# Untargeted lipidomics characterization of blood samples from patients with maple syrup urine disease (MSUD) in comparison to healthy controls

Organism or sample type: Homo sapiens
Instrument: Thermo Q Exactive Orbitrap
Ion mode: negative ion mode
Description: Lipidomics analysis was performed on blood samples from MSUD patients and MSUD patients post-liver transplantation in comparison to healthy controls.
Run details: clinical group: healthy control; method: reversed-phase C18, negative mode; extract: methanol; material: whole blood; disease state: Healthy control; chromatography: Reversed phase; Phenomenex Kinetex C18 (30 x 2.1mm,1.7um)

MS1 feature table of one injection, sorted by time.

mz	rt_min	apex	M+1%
125.0707	0.80	8.5e4	-
447.1348	0.80	4.3e4	32
134.0347	0.80	3.8e4	-
183.1382	0.80	1.8e4	-
175.0869	0.80	1.6e4	-
146.0349	0.80	1.2e4	-
288.1820	0.80	1.1e4	-
167.1181	0.80	1.1e4	-
215.1034	0.80	1.1e4	-
233.1406	0.80	1.1e4	-
280.1668	0.80	8.8e3	-
136.0504	0.80	3.6e4	-
164.0456	0.80	1.7e4	-
611.2518	0.80	1.2e4	-
187.0092	0.81	3.3e4	-
206.1297	0.81	1.2e4	-
202.0722	0.81	8.5e3	-
268.1173	0.82	3.6e4	-
219.1248	0.82	2.6e4	-
177.0661	0.82	1.8e4	-
160.0871	0.82	1.2e4	-
209.1039	0.82	1.1e4	-
161.8931	0.82	1.1e4	-
181.1087	0.82	9.9e3	-
449.1503	0.82	9.8e3	-
215.1285	0.82	9.5e3	-
277.1306	0.82	9.0e3	-
140.0341	0.82	7.0e3	-
178.0977	0.83	2.5e5	-
127.0864	0.83	1.2e5	-
145.0510	0.83	3.7e4	-
175.0617	0.83	2.2e4	-
221.1041	0.83	2.2e4	-
251.1150	0.83	1.4e4	-
150.0743	0.83	1.1e4	-
226.1446	0.83	1.0e4	-
316.9792	0.83	9.4e3	-
159.0554	0.83	8.7e3	-
267.1352	0.83	8.5e3	-
134.0711	0.83	1.8e4	-
181.0611	0.83	1.2e4	-
126.0741	0.83	1.1e4	-
293.1622	0.83	8.6e3	-
148.0757	0.83	8.4e3	-
125.0343	0.84	1.3e4	-
165.0772	0.84	1.1e4	-
457.2447	0.84	1.1e4	-
194.0816	0.84	3.2e4	-
226.1196	0.84	2.2e4	-
144.0484	0.84	9.1e3	-
219.1136	0.84	8.9e3	-
416.3103	0.84	8.9e3	-
148.0869	0.84	8.0e3	-
236.1403	0.85	4.7e4	-
210.1245	0.85	2.9e4	-
179.1011	0.85	2.7e4	-
170.0814	0.85	1.8e4	-
237.1244	0.85	1.7e4	-
232.1090	0.85	1.6e4	-
245.1505	0.85	1.4e4	-
245.1403	0.85	1.3e4	-
271.1666	0.85	1.3e4	-
232.1200	0.85	1.2e4	-
246.1357	0.85	1.1e4	-
265.1307	0.85	1.1e4	-
158.0351	0.85	9.5e3	-
327.1928	0.85	8.8e3	-
291.1465	0.85	8.6e3	-
383.9874	0.86	1.1e5	18
205.1090	0.86	5.5e4	-
412.9668	0.86	4.4e4	-
224.1403	0.86	3.7e4	-
210.0880	0.86	1.8e4	-
201.0212	0.86	1.7e4	-
130.0497	0.86	1.5e4	-
387.9811	0.86	1.4e4	-
212.1116	0.86	1.3e4	-
188.1285	0.86	1.0e4	-
315.1820	0.86	9.9e3	-
132.9222	0.86	9.5e3	-
145.0760	0.86	9.1e3	-
368.9768	0.86	5.8e4	-
131.0353	0.86	3.4e4	-
228.1239	0.86	2.2e4	-
379.2493	0.86	1.9e4	-
303.1459	0.86	1.0e4	-
270.1364	0.86	1.0e4	-
463.3071	0.86	9.5e3	-
348.9986	0.86	9.3e3	-
187.0615	0.87	1.4e4	-
195.1384	0.87	1.1e4	-
253.1558	0.87	1.1e4	-
279.1463	0.87	1.0e4	-
141.0179	0.87	9.8e3	-
280.1669	0.87	9.3e3	-
241.1556	0.87	8.9e3	-
150.0298	0.87	7.8e3	-
322.1775	0.88	1.3e4	-
184.1084	0.88	9.7e3	-
171.1381	0.88	2.7e5	12
